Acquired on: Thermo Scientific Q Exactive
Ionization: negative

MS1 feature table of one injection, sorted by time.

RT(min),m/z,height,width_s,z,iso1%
11.68,125.004,4.9e5,6,-,-
11.68,106.981,3.6e5,6,-,-
11.68,173.093,2.2e5,6,-,-
11.68,279.094,1.6e5,6,-,-
11.68,749.080,1.4e5,6,-,-
11.69,81.953,2.5e5,6,-,-
11.69,341.113,2.5e5,5,-,-
11.69,501.046,1.2e5,4,-,-
11.69,108.029,1.1e5,8,-,-
11.70,117.069,3.0e5,13,-,-
11.70,312.086,1.4e5,9,-,-
11.70,357.109,1.3e5,14,-,-
11.70,150.023,1.4e5,5,-,-
11.71,105.989,6.7e5,17,-,-
11.72,521.033,1.7e5,8,-,-
11.72,523.127,1.2e5,8,-,-
11.73,90.019,3.0e5,4,-,-
11.73,116.032,9.2e5,10,-,-
11.73,116.111,8.8e5,2,-,-
11.73,124.051,8.2e5,2,-,-
11.74,134.894,2.5e5,14,-,-
11.74,116.113,5.5e5,3,-,-
11.74,309.109,2.5e5,5,-,-
11.74,309.087,2.4e5,7,-,-
11.74,200.020,1.4e5,8,-,-
11.74,212.059,1.2e5,8,-,-
11.75,378.140,1.9e5,36,-,-
11.75,301.152,1.8e5,13,-,-
11.75,418.000,1.2e5,4,-,-
11.76,378.149,4.1e5,48,-,-
11.76,167.013,2.3e5,15,-,-
11.77,181.966,2.4e5,6,-,-
11.78,208.985,4.5e5,5,-,-
11.80,116.112,5.9e5,4,-,-
11.81,134.047,3.4e5,4,-,-
11.81,227.067,2.6e5,19,-,-
11.81,303.158,1.4e5,13,-,-
11.81,135.971,2.7e5,30,-,-
11.81,366.150,2.3e5,24,-,-
11.82,292.061,2.8e5,9,1,18
11.83,91.031,3.3e5,5,-,-
11.84,127.076,2.9e5,9,-,-
11.84,248.199,1.2e5,7,-,-
11.84,182.971,1.2e5,20,-,-
11.85,73.029,5.6e5,36,-,-
11.85,121.972,1.2e5,21,-,-
11.86,117.038,3.4e5,7,-,-
11.86,100.030,3.3e5,7,-,-
11.86,173.056,3.0e5,8,-,-
11.86,518.101,1.8e5,8,-,-
11.87,122.045,3.2e5,7,-,-
11.87,72.993,2.7e5,17,-,-
11.87,247.943,1.1e5,6,-,-
11.88,245.222,1.2e5,6,-,-
11.88,91.031,4.5e5,3,-,-
11.88,117.019,3.0e5,23,-,-
11.88,171.066,1.6e5,16,-,-
11.89,306.040,6.2e5,6,-,-
11.89,122.976,5.7e5,14,-,-
11.89,117.038,3.7e5,1,-,-
11.89,134.047,3.3e5,5,-,-
11.89,148.051,2.8e5,8,-,-
11.89,167.021,2.4e5,9,-,-
11.89,244.971,1.4e5,6,-,-
11.90,131.044,3.1e5,8,-,-
11.90,220.945,3.0e5,2,-,-
11.90,185.157,5.3e5,3,-,-
11.90,221.159,4.2e5,2,-,-
11.90,220.951,2.9e5,3,-,-
11.90,248.196,1.5e5,9,-,-
11.90,223.157,1.3e5,5,-,-
11.91,148.051,2.9e5,1,-,-
11.91,101.024,2.8e5,118,-,-
11.91,92.006,2.0e5,2,-,-
11.92,223.056,5.2e5,9,-,-
11.92,74.999,3.7e5,8,-,-
11.93,87.027,2.0e5,8,-,-
11.93,127.076,2.2e5,9,-,-
11.94,221.156,4.4e5,4,-,-
11.94,101.061,3.3e5,6,-,-
11.94,184.998,2.1e5,3,-,-
11.94,245.218,2.1e5,4,-,-
11.94,223.155,1.5e5,4,-,-
11.94,248.195,1.4e5,4,-,-
11.94,73.020,3.5e5,9,-,-
11.95,124.991,1.5e5,23,-,-
11.95,185.155,6.3e5,4,-,-
11.95,92.062,2.4e5,6,-,-
11.95,74.044,1.3e5,6,-,-
11.95,245.164,1.1e5,6,-,-
11.96,115.076,3.1e5,17,-,-
11.96,72.993,2.7e5,3,-,-
11.96,134.047,3.6e5,2,-,-
11.97,222.942,1.7e5,7,-,-
11.97,156.027,1.5e5,17,-,-
11.98,74.003,1.4e5,5,-,-
11.99,116.112,1.4e5,5,-,-
11.99,116.035,1.1e5,3,-,-
12.00,74.999,4.1e5,4,-,-
12.00,134.047,3.9e5,11,1,5
12.00,87.027,2.5e5,6,-,-
12.00,246.046,9.0e5,10,-,-
12.00,131.035,1.8e5,11,-,-
12.00,133.014,1.3e5,49,-,-
12.01,220.947,5.2e5,7,-,-
12.01,565.228,1.9e5,41,-,-
12.02,184.996,7.5e5,2,-,-
12.02,247.047,2.4e5,9,-,-
12.02,191.019,2.2e5,54,-,-
12.02,74.003,1.5e5,1,-,-
12.02,100.030,5.6e5,10,-,-
12.02,92.007,2.4e5,3,-,-
12.02,116.034,1.1e5,3,-,-
12.03,220.950,3.9e5,3,-,-
12.03,72.993,2.6e5,2,-,-
12.03,327.046,1.9e5,10,-,-
12.03,304.061,1.5e5,10,-,-
12.03,222.946,1.2e5,3,-,-
12.03,185.156,7.1e5,4,-,-
12.03,221.158,4.7e5,4,-,-
12.03,74.999,4.3e5,2,-,-
12.03,248.198,1.4e5,5,-,-
12.04,135.030,2.9e5,20,-,-
12.05,219.046,2.4e5,37,-,-
12.06,123.004,1.1e5,6,-,-
12.06,184.995,7.5e5,3,-,-
12.06,92.006,2.8e5,5,-,-
12.06,128.071,2.6e5,28,-,-
12.07,253.086,1.1e5,7,-,-
12.08,87.027,2.7e5,3,-,-
12.08,105.989,5.6e5,10,-,-
12.09,247.944,1.3e5,2,-,-
12.09,100.030,5.8e5,4,-,-
12.09,225.054,2.4e5,36,-,-
12.10,220.951,3.4e5,3,-,-
12.10,350.109,5.9e5,15,-,-
12.10,221.158,5.3e5,6,-,-
12.10,223.155,1.7e5,3,-,-
12.10,74.044,1.5e5,9,-,-
12.10,222.940,1.2e5,3,-,-
12.11,165.019,5.5e5,9,1,10
12.11,241.012,3.1e5,7,-,-
12.11,131.035,2.1e5,3,-,-
12.11,153.059,1.2e5,8,-,-
12.12,215.033,4.2e5,39,-,-
12.12,222.946,1.4e5,6,-,-
12.12,327.088,1.3e5,39,-,-
12.12,131.044,4.7e5,13,-,-
12.12,72.993,2.5e5,7,-,-
12.12,248.196,1.6e5,3,-,-
12.12,307.093,1.3e5,7,-,-
12.13,128.035,6.0e5,12,-,-
12.13,220.945,4.2e5,4,-,-
12.13,307.049,1.2e5,16,-,-
12.14,105.989,5.2e5,2,-,-
12.14,148.051,4.8e5,15,-,-
12.14,74.004,1.5e5,5,-,-
12.14,118.001,1.1e5,5,-,-
12.15,131.044,4.7e5,2,-,-
12.15,187.097,1.9e5,8,-,-
12.15,259.076,1.3e5,30,-,-
12.15,218.042,1.7e5,36,-,-
12.16,248.199,1.7e5,3,-,-
12.17,100.030,6.9e5,18,-,-
12.17,73.029,4.9e5,17,-,-
12.17,245.220,2.7e5,6,-,-
12.17,102.046,1.5e5,30,-,-
12.17,135.030,3.4e5,11,-,-
12.18,184.995,8.7e5,1,-,-
12.18,327.100,4.7e5,38,-,-
12.18,231.081,4.6e5,35,-,-
12.18,76.039,2.4e5,34,-,-
12.18,247.945,1.8e5,19,-,-
12.18,77.015,1.4e5,12,-,-
12.18,92.006,3.2e5,2,-,-
12.18,74.003,1.8e5,8,-,-
12.18,222.942,1.7e5,16,-,-
12.18,118.000,1.3e5,8,-,-
12.18,153.059,1.3e5,8,-,-
12.18,105.003,1.1e5,6,-,-
12.19,122.045,5.3e5,33,-,-
12.19,219.037,1.1e5,21,-,-
12.19,91.031,8.4e5,31,-,-
12.19,131.044,5.5e5,4,-,-
12.19,182.066,2.4e5,33,-,-
12.19,103.022,2.0e5,32,-,-
12.19,243.090,1.2e5,28,-,-
12.20,73.020,4.1e5,13,-,-
12.20,179.056,6.8e5,36,-,-
12.20,159.030,6.0e5,13,-,-
12.20,373.164,1.4e5,28,-,-
12.20,167.135,1.1e5,11,-,-
12.21,148.051,4.9e5,11,-,-
12.21,156.027,1.4e5,11,-,-
12.21,131.035,2.4e5,16,-,-
12.21,113.024,1.5e5,45,-,-
12.22,104.034,4.3e5,37,-,-
12.23,89.024,7.4e5,10,-,-
12.23,73.020,3.9e5,2,-,-
12.23,267.079,2.4e5,41,-,-
